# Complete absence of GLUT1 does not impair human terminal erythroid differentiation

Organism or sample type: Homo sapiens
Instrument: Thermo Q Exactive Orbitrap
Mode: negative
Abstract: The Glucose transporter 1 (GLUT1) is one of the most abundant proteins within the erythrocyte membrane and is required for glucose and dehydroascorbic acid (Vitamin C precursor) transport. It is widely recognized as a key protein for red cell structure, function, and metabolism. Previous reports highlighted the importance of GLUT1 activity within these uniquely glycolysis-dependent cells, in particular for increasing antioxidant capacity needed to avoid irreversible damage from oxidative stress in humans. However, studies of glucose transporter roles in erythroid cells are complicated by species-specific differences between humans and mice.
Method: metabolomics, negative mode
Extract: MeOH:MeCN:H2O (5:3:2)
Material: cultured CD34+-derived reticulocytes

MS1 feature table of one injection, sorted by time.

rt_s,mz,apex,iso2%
150,477.2639,1.8e4,-
150,373.2775,1.3e4,-
150,791.5564,1.3e4,-
150,751.5471,1.1e4,-
150,724.5280,1.0e4,-
150,138.8945,9.2e3,-
150,115.0749,9.0e3,-
150,596.1204,8.9e3,-
150,535.3509,8.9e3,-
150,126.9035,8.5e3,-
150,673.4816,8.5e3,-
150,639.1279,8.0e3,-
150,371.0657,8.0e3,-
150,271.2276,6.2e3,-
150,75.0071,6.2e3,-
150,643.5774,6.2e3,-
150,325.2565,6.2e3,-
150,773.5333,4.2e4,30
150,717.5266,3.6e4,-
150,760.5133,3.1e4,-
150,460.3428,1.8e4,-
150,842.4640,1.2e4,-
150,761.5796,8.0e3,-
150,472.2584,6.0e3,-
150,387.2935,5.7e3,-
150,743.5424,4.6e4,-
150,691.4628,9.8e3,-
150,256.8460,6.6e3,-
151,182.9875,7.5e3,-
151,361.2624,1.6e4,-
151,330.2910,6.1e3,-
152,790.5959,2.0e4,-
152,704.4709,8.8e3,-
152,718.5304,7.1e3,-
152,742.5042,6.6e3,-
152,771.5178,4.8e4,-
152,528.3090,3.4e4,-
152,745.5025,2.6e4,-
152,861.5495,2.3e4,-
152,718.4870,8.8e3,-
152,816.6121,6.1e3,-
152,704.5966,5.0e3,-
152,730.5386,6.6e3,-
153,555.2662,7.2e3,-
153,119.9454,5.6e3,-
154,777.5469,2.5e4,-
154,696.4546,1.9e4,-
154,131.0698,1.3e4,-
154,813.5473,1.3e4,-
154,213.1488,1.1e4,-
154,706.5718,8.7e3,-
154,700.9829,8.5e3,-
154,871.4434,8.2e3,-
154,831.6746,7.0e3,-
154,199.1330,6.7e3,-
154,160.9418,6.6e3,-
154,162.9305,6.6e3,-
154,691.5820,6.5e3,-
154,131.0335,6.1e3,-
154,294.8307,5.8e3,-
154,385.3070,2.9e4,-
154,803.5632,2.1e4,-
154,799.5488,2.0e4,-
154,306.1343,1.9e4,-
154,118.8981,1.6e4,-
154,530.1393,1.5e4,-
154,556.3039,1.3e4,-
154,431.2104,1.3e4,-
154,573.3099,1.2e4,-
154,613.5595,8.3e3,-
154,156.0654,7.7e3,-
154,683.4468,7.2e3,-
154,173.1171,7.0e3,-
154,392.2920,6.4e3,-
154,726.4953,6.0e3,-
154,137.9852,5.9e3,-
154,817.5785,5.8e3,-
154,399.2508,5.8e3,-
154,238.0941,5.7e3,-
154,849.4781,5.3e3,-
154,329.2483,4.9e4,-
154,491.3162,2.2e4,-
154,256.8458,7.1e3,-
154,168.0290,6.4e3,-
154,221.0811,6.4e3,-
154,128.9580,6.1e3,-
155,461.1156,2.6e4,-
155,136.8615,7.9e3,-
155,158.1255,5.8e3,-
155,116.9614,5.6e3,-
155,287.9940,8.1e3,-
155,197.0134,6.6e3,-
155,239.1282,6.1e3,-
155,590.3391,5.4e3,-
156,464.2777,2.7e4,-
156,798.5366,8.8e3,-
156,643.5766,8.2e3,-
156,218.8572,4.2e3,-
156,419.3005,1.1e4,-
156,72.9914,5.7e3,-
156,301.2171,1.0e4,-
156,216.0124,8.2e3,-
157,297.2431,2.8e4,-
157,543.3242,2.3e4,-
157,434.3180,1.5e4,-
157,387.2028,9.4e3,-
157,141.0155,5.5e3,-
157,311.2953,5.8e4,-
157,478.2934,1.9e4,-
157,808.5129,1.7e4,-
157,778.5548,1.6e4,-
157,583.5123,1.5e4,-
157,431.2159,1.4e4,-
157,753.5635,1.2e4,-
157,718.5301,9.2e3,-
157,149.9932,7.7e3,-
157,155.0701,7.2e3,-
157,216.0541,6.8e3,-
157,457.3170,6.7e3,-
157,117.0542,6.6e3,-
157,162.9308,6.4e3,-
157,409.2719,5.9e3,-
157,289.0867,5.7e3,-
157,365.2186,5.6e3,-
157,136.9631,4.8e3,-
158,762.5635,2.3e4,-
158,850.6012,6.2e3,-
158,83.9292,6.1e3,-
158,298.0457,2.8e4,-
158,598.1302,1.7e4,-
158,747.5666,7.8e3,-
158,199.0061,5.5e3,-
158,166.0392,5.8e4,-
158,74.9891,3.5e4,-
158,167.0365,3.2e4,-
158,166.0430,2.2e4,-
158,299.0437,2.1e4,-
158,92.0200,1.8e4,-
159,609.5278,4.3e4,-
159,329.2484,3.1e4,-
159,144.9221,1.2e4,-
159,829.5781,9.7e3,-
159,174.8860,7.5e3,-
159,201.1123,6.7e3,-
159,711.4468,2.2e4,-
159,718.9882,8.6e3,-
159,842.5899,6.9e3,-
159,868.4787,5.4e3,-
160,832.6063,3.0e4,-
160,769.5581,2.1e4,-
160,150.8882,2.1e4,-
160,761.5162,1.5e4,-
160,506.2885,1.3e4,-
160,745.5569,1.2e4,-
160,431.2109,1.2e4,-
160,854.5903,1.0e4,-
160,337.3111,9.3e3,-
160,736.5500,9.2e3,-
160,809.5166,9.1e3,-
160,138.8945,8.7e3,-
160,700.9828,8.2e3,-
160,211.1331,7.5e3,-
160,170.0447,7.3e3,-
160,234.8194,7.2e3,-
160,108.9003,6.5e3,-
160,509.2605,6.2e3,-
160,357.2460,5.3e3,-
160,830.5914,4.8e4,-
160,802.5599,4.3e4,-
160,888.4705,3.6e4,-
160,571.5121,3.6e4,-
160,814.5599,3.5e4,-
160,672.4523,3.0e4,-
160,515.2135,2.4e4,-
160,786.5313,2.4e4,-
160,838.5601,2.3e4,-
160,705.9808,1.9e4,-
160,828.5753,1.8e4,-
160,785.6696,1.8e4,-
160,393.3006,1.5e4,-
160,913.5802,1.4e4,-
160,816.4480,1.2e4,-
160,810.5265,1.1e4,-
160,827.5627,1.1e4,-
160,673.4816,1.0e4,-
160,671.4685,1.0e4,-
160,801.4566,8.5e3,-
160,878.5118,8.4e3,-
160,761.5799,7.4e3,-
160,706.4831,7.2e3,-
160,596.1205,7.2e3,-
160,256.8461,7.1e3,-
160,317.7788,7.1e3,-
160,856.6059,7.1e3,-
160,843.4667,6.8e3,-
160,159.1014,6.5e3,-
160,405.2859,6.5e3,-
160,874.4896,6.2e3,-
160,514.2394,5.6e3,-
160,678.4541,5.5e3,-
